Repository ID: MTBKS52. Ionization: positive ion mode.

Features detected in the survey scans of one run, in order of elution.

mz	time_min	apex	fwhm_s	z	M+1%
143.965	13.93	5.9e1	11	-	-
186.983	13.93	3.3e1	6	-	-
223.991	13.94	2.4e1	4	-	-
184.987	13.95	5.8e1	9	-	-
165.994	13.95	2.3e1	4	-	-
110.017	13.95	2.1e1	3	-	-
241.888	13.96	2.5e1	9	-	-
182.971	13.97	4.0e1	6	-	-
256.916	13.97	1.0e1	4	-	-
599.413	13.98	1.4e1	6	-	-
616.415	13.98	1.1e1	3	-	-
141.000	14.00	3.6e1	5	-	-
145.957	14.00	2.2e1	7	-	-
114.074	14.00	1.1e1	8	-	-
311.266	14.00	4.4e1	5	-	-
417.249	14.01	3.1e1	3	-	-
284.910	14.01	2.2e1	12	-	-
184.993	14.03	5.9e1	7	-	-
223.996	14.03	2.8e1	9	-	-
100.012	14.03	2.2e1	8	-	-
614.488	14.03	1.2e1	5	-	-
184.988	14.04	5.6e1	9	-	-
182.967	14.04	4.3e1	16	-	-
526.444	14.04	1.4e1	4	-	-
435.265	14.04	1.3e1	5	-	-
186.985	14.05	3.6e1	5	-	-
110.021	14.05	2.8e1	20	-	-
243.892	14.05	5.0e1	6	-	-
355.285	14.07	4.8e1	3	-	-
245.232	14.07	1.8e1	2	-	-
141.966	14.09	5.0e1	5	-	-
243.886	14.09	3.8e1	4	-	-
112.520	14.09	3.2e1	72	-	-
158.963	14.09	1.2e1	4	-	-
399.312	14.09	1.1e1	3	-	-
747.580	14.09	1.0e1	3	-	-
111.522	14.12	5.5e1	69	-	-
138.979	14.12	1.1e1	6	-	-
243.893	14.13	4.5e1	4	-	-
702.554	14.13	1.6e1	5	-	-
261.227	14.14	4.4e1	4	-	-
101.011	14.14	1.9e1	7	-	-
433.083	14.14	1.6e1	6	-	-
443.346	14.14	1.6e1	5	-	-
610.376	14.15	5.5e1	4	-	-
309.104	14.15	2.6e1	2	-	-
570.463	14.15	2.3e1	4	-	-
123.120	14.15	1.9e1	4	-	-
417.244	14.15	1.6e1	10	-	-
600.421	14.15	1.5e1	4	-	-
195.141	14.15	1.5e1	4	-	-
114.076	14.15	1.4e1	5	-	-
146.980	14.15	9.8e0	5	-	-
223.997	14.16	3.0e1	6	-	-
235.177	14.16	2.5e1	5	-	-
243.218	14.16	1.6e1	5	-	-
320.263	14.16	1.1e1	5	-	-
241.893	14.16	2.0e1	4	-	-
263.240	14.16	1.7e1	4	-	-
113.971	14.16	1.5e1	4	-	-
117.959	14.16	1.4e1	3	-	-
109.104	14.16	1.3e1	7	-	-
566.572	14.18	1.0e1	3	-	-
658.534	14.19	1.7e1	4	-	-
183.964	14.19	1.6e1	4	-	-
100.961	14.19	1.0e1	5	-	-
549.426	14.21	5.4e1	7	-	-
550.425	14.21	3.3e1	5	-	-
102.131	14.21	1.1e1	7	-	-
114.019	14.21	1.0e1	3	-	-
733.459	14.21	5.3e1	6	1	50
384.202	14.21	4.5e1	4	2	45
712.489	14.21	4.5e1	5	-	-
140.997	14.21	3.6e1	7	-	-
498.316	14.21	1.5e1	5	-	-
101.007	14.21	1.0e1	6	-	-
384.197	14.22	4.7e1	6	2	43
813.394	14.22	1.1e1	8	-	-
526.449	14.23	2.0e1	3	-	-
385.197	14.24	2.2e1	7	-	-
144.989	14.24	1.7e1	6	-	-
733.450	14.26	4.8e1	7	-	-
487.365	14.26	1.6e1	3	-	-
711.484	14.27	5.6e1	6	-	-
433.250	14.27	1.4e1	2	-	-
311.271	14.27	1.5e1	3	-	-
672.435	14.28	4.3e1	3	-	-
284.913	14.28	2.0e1	6	-	-
113.965	14.28	1.7e1	6	-	-
335.278	14.28	1.5e1	4	-	-
631.395	14.28	1.3e1	2	-	-
142.999	14.29	1.8e1	6	-	-
526.435	14.30	2.9e1	4	-	-
673.428	14.30	2.5e1	4	-	-
113.018	14.31	3.6e1	42	-	-
112.519	14.31	3.4e1	31	-	-
141.991	14.31	3.1e1	3	-	-
241.889	14.31	3.0e1	4	-	-
365.262	14.31	1.1e1	4	-	-
494.482	14.31	1.1e1	10	-	-
245.883	14.32	2.8e1	3	-	-
101.511	14.32	2.2e1	4	-	-
101.077	14.32	1.7e1	10	-	-
648.640	14.32	1.3e1	2	-	-
114.079	14.32	1.1e1	3	-	-
564.564	14.32	1.1e1	6	-	-
101.014	14.32	1.0e1	3	-	-
602.581	14.32	1.0e1	4	-	-
482.415	14.33	1.9e1	3	-	-
241.891	14.34	3.0e1	4	-	-
145.962	14.36	3.0e1	6	-	-
284.923	14.36	2.0e1	4	-	-
141.986	14.37	4.2e1	4	-	-
443.339	14.37	1.9e1	5	-	-
114.018	14.37	1.2e1	12	-	-
101.010	14.38	1.3e1	8	-	-
101.073	14.38	2.0e1	6	-	-
480.466	14.38	1.1e1	7	-	-
117.965	14.39	1.1e1	8	-	-
141.964	14.41	3.8e1	7	-	-
417.256	14.41	1.8e1	5	-	-
113.967	14.42	1.7e1	5	-	-
286.913	14.42	1.0e1	4	-	-
140.998	14.43	4.7e1	14	-	-
506.472	14.43	1.4e1	3	-	-
141.959	14.44	2.8e1	7	-	-
494.474	14.44	1.2e1	2	-	-
102.129	14.45	1.1e1	9	-	-
223.996	14.46	2.9e1	13	-	-
538.541	14.46	1.1e1	3	-	-
115.970	14.47	2.4e1	7	-	-
326.168	14.47	1.5e1	4	-	-
326.175	14.48	1.7e1	4	-	-
606.592	14.50	1.1e1	8	-	-
113.966	14.52	1.1e1	5	-	-
138.985	14.53	1.4e1	5	-	-
154.973	14.53	1.0e1	3	-	-
243.891	14.54	5.9e1	26	-	-
186.981	14.54	3.0e1	10	-	-
582.590	14.54	1.2e1	5	-	-
337.282	14.54	1.2e1	6	-	-
101.071	14.55	2.5e1	10	-	-
140.995	14.56	4.2e1	6	-	-
607.601	14.56	1.0e1	4	-	-
141.000	14.57	4.1e1	12	-	-
634.634	14.58	1.6e1	3	-	-
540.541	14.58	1.1e1	5	-	-
113.016	14.59	3.5e1	20	-	-
115.968	14.59	2.6e1	20	-	-
142.995	14.59	2.5e1	9	-	-
144.987	14.59	2.3e1	10	-	-
338.350	14.59	1.8e1	3	-	-
256.922	14.60	1.9e1	3	-	-
113.970	14.60	1.1e1	7	-	-
532.481	14.60	1.1e1	8	-	-
594.614	14.60	1.4e1	7	-	-
604.592	14.60	1.2e1	3	-	-
622.622	14.60	1.0e1	5	-	-
100.013	14.61	2.3e1	19	-	-
223.993	14.62	3.3e1	6	-	-
271.095	14.62	1.4e1	4	-	-
186.985	14.63	3.3e1	5	-	-
141.963	14.63	2.7e1	5	-	-
522.498	14.63	1.0e1	7	-	-
102.129	14.64	1.0e1	3	-	-
145.957	14.65	2.4e1	23	-	-
101.074	14.65	2.2e1	3	-	-
668.354	14.65	2.2e1	2	-	-
739.245	14.65	1.4e1	3	-	-
270.600	14.65	1.4e1	3	-	-
659.293	14.66	4.7e1	3	-	-
145.960	14.66	2.5e1	5	-	-
738.400	14.66	2.2e1	3	-	-
526.536	14.66	1.9e1	4	-	-
721.378	14.66	1.8e1	3	-	-
389.141	14.66	1.2e1	5	-	-
113.019	14.67	2.7e1	5	-	-
530.415	14.67	2.1e1	4	-	-
368.136	14.67	1.8e1	3	-	-
732.434	14.67	1.6e1	3	-	-
616.575	14.67	1.4e1	4	-	-
682.352	14.67	1.3e1	5	-	-
271.104	14.68	2.3e1	3	-	-
102.125	14.68	1.7e1	4	-	-
480.462	14.68	1.3e1	5	-	-
101.506	14.68	1.2e1	6	-	-
468.448	14.69	2.3e1	8	-	-
352.183	14.69	1.3e1	4	-	-
448.259	14.71	5.3e1	6	-	-
165.991	14.71	1.2e1	5	-	-
141.987	14.71	3.5e1	4	-	-
580.571	14.71	1.5e1	4	-	-
245.884	14.72	4.0e1	8	-	-
241.886	14.72	1.9e1	4	-	-
138.979	14.73	2.0e1	4	-	-
578.197	14.73	1.2e1	6	-	-
182.965	14.74	3.5e1	3	-	-
223.992	14.74	3.3e1	10	-	-
620.624	14.74	1.4e1	4	-	-
186.980	14.75	3.2e1	6	-	-
